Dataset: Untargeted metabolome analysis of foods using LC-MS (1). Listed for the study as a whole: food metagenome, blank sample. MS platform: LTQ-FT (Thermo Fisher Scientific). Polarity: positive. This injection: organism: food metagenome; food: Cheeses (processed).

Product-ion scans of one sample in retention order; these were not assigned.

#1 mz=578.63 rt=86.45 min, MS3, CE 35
strong (>15%):
219.4814 239.2601 266.3058 314.4051 321.2402 504.6886 508.9024
weak (<15%):
238.5472 323.2856 325.3404

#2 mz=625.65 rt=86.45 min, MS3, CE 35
strong (>15%):
341.4235
weak (<15%):
186.8952 339.4785 395.3613

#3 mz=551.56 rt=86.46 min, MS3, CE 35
strong (>15%):
211.0214 238.4525 239.0752 249.5667 286.1791
weak (<15%):
182.9548 248.1757

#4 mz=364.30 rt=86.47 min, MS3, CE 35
strong (>15%):
266.3903

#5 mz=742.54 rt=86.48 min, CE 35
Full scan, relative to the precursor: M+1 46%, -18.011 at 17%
strong (>15%):
601.6208

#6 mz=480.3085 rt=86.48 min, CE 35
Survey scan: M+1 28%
strong (>15%):
339.3116
weak (<15%):
462.2264

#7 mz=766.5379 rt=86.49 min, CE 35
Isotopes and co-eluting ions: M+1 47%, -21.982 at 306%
strong (>15%):
625.5187
weak (<15%):
341.4023 723.5934

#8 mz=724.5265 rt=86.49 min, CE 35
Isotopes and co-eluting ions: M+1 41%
strong (>15%):
364.2796
weak (<15%):
266.3051 361.2665 365.0960 665.4244 706.5991

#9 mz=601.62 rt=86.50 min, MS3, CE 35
strong (>15%):
191.1072 205.1147 245.3763 247.2691 263.2212 265.2938 319.3304 321.3132 527.6698
weak (<15%):
175.2803 176.4836 177.1663 185.2425 188.7552 202.8859 213.2430 215.1887 227.3032 243.2431 283.2010 291.0918 301.4893 305.3570 307.2838 317.3338 335.2966 337.1686 339.5851 341.7766 355.2239 415.5681 417.5909 491.6027 509.6376 545.5196 583.7907

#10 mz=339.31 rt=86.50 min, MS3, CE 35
strong (>15%):
108.9012 121.0461 135.0303 149.0603 162.9534 191.0925 247.2242 265.2881
weak (<15%):
107.0682 110.9984 123.2603 124.8344 137.0672 139.0380 151.0108 153.1344 165.1920 167.2047 176.9331 181.0132 205.4263

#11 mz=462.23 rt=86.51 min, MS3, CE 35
strong (>15%):
179.2295 419.3593 453.8054

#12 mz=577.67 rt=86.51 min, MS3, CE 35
strong (>15%):
163.1703 219.1220 237.1597 239.1333 265.2147 266.2551 321.3538 322.3194 337.2511 415.7122 522.4410
weak (<15%):
209.4744 247.3703 267.0685 373.4602

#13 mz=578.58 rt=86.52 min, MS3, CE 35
strong (>15%):
163.0816 205.5503 219.0506 226.1282 237.0832 238.2391 238.9991 240.2989 265.3313 321.2635 505.0533
weak (<15%):
193.3250 266.1766 267.1596 293.0159 503.6930

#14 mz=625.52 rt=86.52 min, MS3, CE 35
strong (>15%):
341.4301
weak (<15%):
267.0889 295.2015 339.3984

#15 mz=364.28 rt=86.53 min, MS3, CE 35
strong (>15%):
266.3720

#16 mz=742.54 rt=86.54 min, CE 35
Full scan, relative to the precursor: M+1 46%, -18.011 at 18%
strong (>15%):
601.5895

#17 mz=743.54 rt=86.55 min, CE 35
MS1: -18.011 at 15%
strong (>15%):
601.7119 602.5637

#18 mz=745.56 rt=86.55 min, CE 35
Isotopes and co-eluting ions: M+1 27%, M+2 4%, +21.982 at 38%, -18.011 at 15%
strong (>15%):
603.7640 604.6021

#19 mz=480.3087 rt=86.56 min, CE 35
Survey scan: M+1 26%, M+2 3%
strong (>15%):
339.3471
weak (<15%):
462.3449

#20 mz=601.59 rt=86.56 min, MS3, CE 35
strong (>15%):
175.1196 191.1999 245.3234 247.1427 263.2495 265.1756 319.2979 527.5120
weak (<15%):
177.2187 184.9267 188.8808 205.3116 213.2192 215.4804 219.5667 227.3430 235.3005 275.4448 301.4084 317.3171 321.3676 337.1385 339.3766 341.3983 345.3771 395.3474 429.5969 471.7811 489.6544 545.5233 565.2652

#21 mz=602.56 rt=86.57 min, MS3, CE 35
strong (>15%):
223.1480 247.2338 255.5957 263.2941 264.2295 265.3141 267.0053 318.9689 339.6676 528.8757
weak (<15%):
235.2311 381.8246

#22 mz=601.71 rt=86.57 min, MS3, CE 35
strong (>15%):
186.4575 187.9680 199.0932 207.2267 235.2814 247.1023 263.2223 264.2630 265.6283 319.5145 486.2070
weak (<15%):
280.2252

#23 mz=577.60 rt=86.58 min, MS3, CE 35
strong (>15%):
219.2345 239.0516 265.2242 321.5512 325.5352 503.5828
weak (<15%):
181.2778 206.3192 237.3203 238.3042 247.3382 267.1080 267.9724 285.1072 313.6368 391.5701

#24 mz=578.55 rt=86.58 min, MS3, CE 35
strong (>15%):
165.1943 179.0587 220.9671 233.1249 237.2636 239.0552 247.4799 257.3131 265.3798 266.4012 267.1044 268.0834 311.4763 321.3628 503.4318 504.8616
weak (<15%):
163.2839 176.9461 238.1520 444.6631

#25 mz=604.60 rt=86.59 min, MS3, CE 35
strong (>15%):
216.1970 265.3364 321.4813 322.3698 339.3904 442.6404 512.2841 530.6104
weak (<15%):
284.8903

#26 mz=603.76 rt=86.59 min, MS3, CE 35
strong (>15%):
247.1409 265.2988 266.0900 321.2594 339.2296
weak (<15%):
208.2149 279.3680 308.2130 319.2244 330.5249 404.5398 511.7758

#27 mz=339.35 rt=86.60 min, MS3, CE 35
strong (>15%):
135.0034 148.9420 191.1147 247.3019 265.3664
weak (<15%):
106.9913 108.9636 110.9079 121.1012 123.0309 137.0773 139.2267 151.0511 163.0901 164.9480 167.0812 177.0954 181.0707 209.0966 227.2509

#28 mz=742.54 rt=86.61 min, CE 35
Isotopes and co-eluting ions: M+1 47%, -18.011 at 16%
strong (>15%):
601.5417

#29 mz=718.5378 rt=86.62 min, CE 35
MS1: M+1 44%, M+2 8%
strong (>15%):
577.5663

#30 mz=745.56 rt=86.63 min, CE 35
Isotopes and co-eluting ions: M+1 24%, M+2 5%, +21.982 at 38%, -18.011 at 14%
strong (>15%):
603.6509 604.5889

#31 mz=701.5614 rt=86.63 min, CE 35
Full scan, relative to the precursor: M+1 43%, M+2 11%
strong (>15%):
364.2963 365.4440 683.4964
weak (<15%):
266.3024 337.2896 338.2243 362.2945 575.4384 576.5787 682.6914

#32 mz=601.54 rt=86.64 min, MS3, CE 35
strong (>15%):
247.4553 263.2004 265.2850 319.4563 321.3834 339.5925 527.6179 545.4451
weak (<15%):
175.2686 177.1288 179.0524 181.1856 188.8945 205.0371 215.4995 219.2372 224.7808 231.3907 237.4179 240.9831 245.3386 285.5028 291.6443 299.2646 301.6694 305.3930 313.4485 317.2977 337.4606 338.7905 361.5610 387.8102 427.2740 429.7252 509.6947

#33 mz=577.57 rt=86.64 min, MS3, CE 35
strong (>15%):
187.0561 201.7467 219.3008 237.2145 238.9003 247.3443 265.2466 293.4480 313.4531 321.4014 323.5268 503.5579 521.6152

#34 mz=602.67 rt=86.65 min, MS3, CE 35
strong (>15%):
259.4185 263.0855 264.7725 319.3635 320.3020 339.3581 440.4783 528.7175
weak (<15%):
174.9897 188.1552 213.1048 217.3073 248.2911 262.1125 277.3541 302.4128 321.4125 337.4803 340.0790 391.1595 510.7919

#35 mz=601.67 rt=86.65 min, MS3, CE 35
strong (>15%):
184.0973 245.3688 265.4366 425.9645 434.9456 527.2026

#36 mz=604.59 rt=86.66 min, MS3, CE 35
strong (>15%):
248.4223 265.3462 266.2742 322.1900 338.9844 340.4589 530.6866
weak (<15%):
247.2995 294.5126

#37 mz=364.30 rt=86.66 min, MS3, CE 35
strong (>15%):
266.5186
weak (<15%):
230.9289 347.1098

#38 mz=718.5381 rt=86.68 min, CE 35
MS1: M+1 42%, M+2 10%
strong (>15%):
577.4767

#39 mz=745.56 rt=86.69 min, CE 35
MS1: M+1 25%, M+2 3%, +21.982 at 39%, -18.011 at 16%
strong (>15%):
603.8676 604.5707
weak (<15%):
602.9009

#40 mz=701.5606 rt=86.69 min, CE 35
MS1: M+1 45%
strong (>15%):
338.2530 364.3708 365.3655 683.4148 684.1059
weak (<15%):
337.3474 349.1691 427.7526 461.3992 550.1717 560.4559 575.7386 576.5600 585.6640 617.1957 642.4951
